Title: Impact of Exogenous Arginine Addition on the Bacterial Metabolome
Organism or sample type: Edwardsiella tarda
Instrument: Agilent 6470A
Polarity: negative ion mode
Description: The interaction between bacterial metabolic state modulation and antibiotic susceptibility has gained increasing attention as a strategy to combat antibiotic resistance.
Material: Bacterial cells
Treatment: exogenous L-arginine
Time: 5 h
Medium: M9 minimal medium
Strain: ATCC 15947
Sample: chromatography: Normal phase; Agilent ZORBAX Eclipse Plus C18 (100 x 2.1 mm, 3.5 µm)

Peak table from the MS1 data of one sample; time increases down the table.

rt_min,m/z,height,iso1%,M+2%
1.75,113.006,3.9e6,-,-
1.77,197.962,1.1e6,-,-
1.77,257.857,9.1e5,-,-
1.77,210.883,8.5e5,-,-
1.77,212.881,5.7e5,-,-
1.77,259.856,5.5e5,-,-
1.77,154.973,5.4e5,-,-
1.78,226.978,3.6e6,5,-
1.78,212.910,2.4e6,-,-
1.78,241.913,2.3e6,-,-
1.78,213.918,1.8e6,-,-
1.78,309.900,1.6e6,13,-
1.78,285.852,1.3e6,-,-
1.78,265.889,1.0e6,-,-
1.78,112.626,9.8e5,-,-
1.78,255.860,8.9e5,-,-
1.78,351.843,6.8e5,-,-
1.78,333.877,6.3e5,-,-
1.78,233.881,6.0e5,-,-
1.78,326.903,4.5e5,-,-
1.79,283.855,2.2e6,-,-
1.79,158.990,8.7e5,-,-
1.79,371.900,6.6e5,-,-
1.79,262.851,5.3e5,-,-
1.80,293.884,8.1e5,-,-
1.80,231.884,1.8e6,-,-
1.80,152.977,6.4e5,-,-
1.80,241.882,6.0e5,-,-
1.81,356.830,1.4e6,-,-
1.85,273.827,1.5e6,-,-
1.85,275.824,1.4e6,-,-
1.85,277.821,4.5e5,-,-
1.89,197.807,3.7e6,-,-
1.89,195.810,3.1e6,-,-
1.89,199.804,1.8e6,-,-
1.91,112.990,2.4e6,-,-
1.94,188.948,1.0e6,-,-
1.94,116.933,6.0e5,-,-
1.94,213.888,5.5e5,-,-
1.94,146.982,5.1e5,-,-
1.95,233.946,3.2e6,4,-
1.95,157.011,2.9e6,-,-
1.95,218.982,8.9e5,-,-
1.95,283.929,7.0e5,-,-
1.95,223.917,4.8e5,-,-
1.96,135.030,9.4e5,-,-
2.07,191.019,4.4e5,-,-
2.08,116.903,6.8e5,-,-
2.10,116.920,1.4e6,-,-
2.17,265.048,2.3e6,11,-
2.18,137.034,4.6e5,-,-
2.26,113.007,4.8e5,-,-
2.34,116.905,5.2e5,-,-
2.39,115.002,7.0e5,-,-
2.57,157.013,5.1e5,-,-
2.83,198.936,9.1e5,-,-
2.88,116.903,5.6e5,-,-
2.91,116.905,5.8e5,-,-
2.92,116.952,5.2e5,-,-
2.98,116.903,5.4e5,-,-
2.98,116.920,1.2e6,-,-
3.06,116.904,5.6e5,-,-
3.18,116.952,4.4e5,-,-
3.27,116.920,1.3e6,-,-
3.30,116.950,5.3e5,-,-
3.43,282.084,6.7e5,13,-
3.43,267.072,6.3e5,-,-
3.53,116.904,5.1e5,-,-
3.63,140.985,9.5e5,-,-
3.65,263.889,4.4e5,-,-
3.65,281.950,5.0e5,-,-
3.66,261.892,6.3e5,-,-
3.76,116.951,4.8e5,-,-
3.78,116.904,4.9e5,-,-
3.94,116.950,4.8e5,-,-
4.05,259.816,5.6e5,-,-
4.07,116.951,4.6e5,-,-
4.11,255.822,1.5e6,-,-
4.11,116.950,4.7e5,-,-
4.16,116.905,4.6e5,-,-
4.22,169.833,4.6e5,-,-
4.25,257.819,1.6e6,-,-
4.29,105.018,3.5e6,-,-
4.29,135.029,8.8e5,-,-
4.46,141.018,6.5e5,-,-
4.46,116.905,4.7e5,-,-
4.48,153.867,9.4e5,-,-
4.58,141.018,5.4e5,-,-
4.59,209.833,2.1e6,-,-
4.59,155.864,5.6e5,-,-
4.65,112.998,8.2e5,-,-
4.71,141.018,5.6e5,-,-
4.72,116.920,1.4e6,9,-
4.74,104.953,6.4e5,-,-
4.75,242.943,1.5e6,-,-
4.75,750.271,4.4e5,34,-
4.76,146.965,6.2e5,-,-
4.76,129.974,6.1e5,-,-
4.76,310.931,4.5e5,-,-
4.78,102.956,1.6e6,-,-
4.78,126.030,1.7e6,-,-
4.79,248.960,1.1e6,-,-
4.80,560.145,1.6e6,51,-
4.80,818.233,9.4e5,17,-
4.80,818.734,4.4e5,-,-
4.82,469.590,4.7e5,36,-
4.82,674.126,4.4e5,58,-
4.82,628.594,4.4e5,67,-
4.83,458.077,1.5e6,38,-
4.83,426.560,6.1e5,-,-
4.83,461.593,2.5e6,37,-
4.83,450.079,2.4e6,37,-
4.83,817.731,1.3e6,-,-
4.83,736.704,1.2e6,64,-
4.83,438.565,9.1e5,42,-
4.83,484.596,9.0e5,38,-
4.83,1010.269,7.4e5,80,-
4.83,438.074,5.5e5,-,-
4.83,1091.295,4.6e5,78,-
4.85,501.587,1.3e6,42,-
4.85,929.242,1.0e6,77,-
4.85,655.677,7.2e5,50,-
4.86,1191.845,2.5e6,95,-
4.86,595.663,2.3e6,49,-
4.86,620.597,2.0e6,50,-
4.86,1272.872,8.8e5,116,-
4.86,1384.384,7.4e5,100,-
4.86,516.158,6.1e5,-,-
4.86,572.114,5.9e5,-,-
4.86,678.120,5.4e5,57,-
4.87,1110.819,3.9e6,96,-
4.87,1161.361,2.7e6,95,-
4.87,1303.358,1.4e6,100,-
4.87,595.142,1.1e6,-,-
4.87,1040.784,9.2e5,89,-
4.88,1222.331,1.7e6,101,-
4.88,959.756,1.2e6,91,-
4.88,1033.300,6.0e5,78,-
4.88,863.709,5.3e5,92,-
4.88,474.063,4.8e5,-,-
4.88,265.083,4.7e5,-,-
4.89,1141.304,1.9e6,90,-
4.89,1060.277,1.7e6,89,-
4.89,782.682,1.4e6,90,-
4.89,1121.812,6.3e5,113,-
4.89,848.250,6.0e5,69,-
4.89,102.032,5.4e5,-,-
4.90,871.247,2.2e6,82,-
4.90,767.217,1.9e6,66,-
4.90,979.251,1.8e6,91,-
4.90,878.730,1.8e6,82,-
4.90,707.195,1.4e6,56,-
4.90,785.206,1.4e6,58,-
4.90,952.273,1.2e6,71,-
4.90,445.573,9.5e5,34,-
4.90,797.703,9.3e5,100,-
4.90,1322.880,8.3e5,117,-
4.90,701.655,8.1e5,95,-
4.90,189.057,6.8e5,-,-
4.90,1403.907,6.6e5,65,-
4.90,866.232,5.3e5,82,-
4.90,1404.409,5.2e5,-,-
4.90,707.264,4.7e5,-,-
4.91,732.260,3.2e6,36,-
4.91,709.193,2.8e6,61,-
4.91,1241.854,1.5e6,102,-
4.91,626.169,9.9e5,56,-
4.91,1211.370,9.3e5,115,-
4.91,704.179,8.3e5,63,-
4.91,222.062,5.2e5,-,-
4.91,1292.396,5.2e5,94,-
4.91,628.166,4.5e5,56,-
4.92,394.125,3.6e6,17,-
4.92,686.190,1.0e6,54,-
4.92,1373.390,8.6e5,62,-
4.93,1079.801,2.4e6,81,-
4.93,1160.827,2.1e6,93,-
4.93,662.243,1.9e6,30,-
4.93,1130.342,1.9e6,101,-
4.93,274.093,1.9e6,-,-
4.93,641.219,8.4e5,35,-
4.93,490.194,6.6e5,-,-
4.93,1027.303,6.5e5,55,-
4.93,453.079,5.4e5,-,-
4.93,1171.819,4.6e5,116,-
4.94,968.288,4.0e6,80,-
4.94,1049.315,3.3e6,83,-
4.94,354.105,6.5e5,-,-
4.94,705.684,6.3e5,-,-
4.94,185.006,5.5e5,-,-
4.95,477.172,4.1e6,21,4
4.95,998.774,1.6e6,70,-
4.95,567.132,8.8e5,-,-
4.95,433.568,8.3e5,41,-
4.95,898.253,6.4e5,82,-
4.95,457.087,6.3e5,41,-
4.96,917.748,1.4e6,-,-
4.96,510.592,6.3e5,39,-
4.97,647.232,3.7e6,33,9
4.97,725.208,3.4e6,69,-
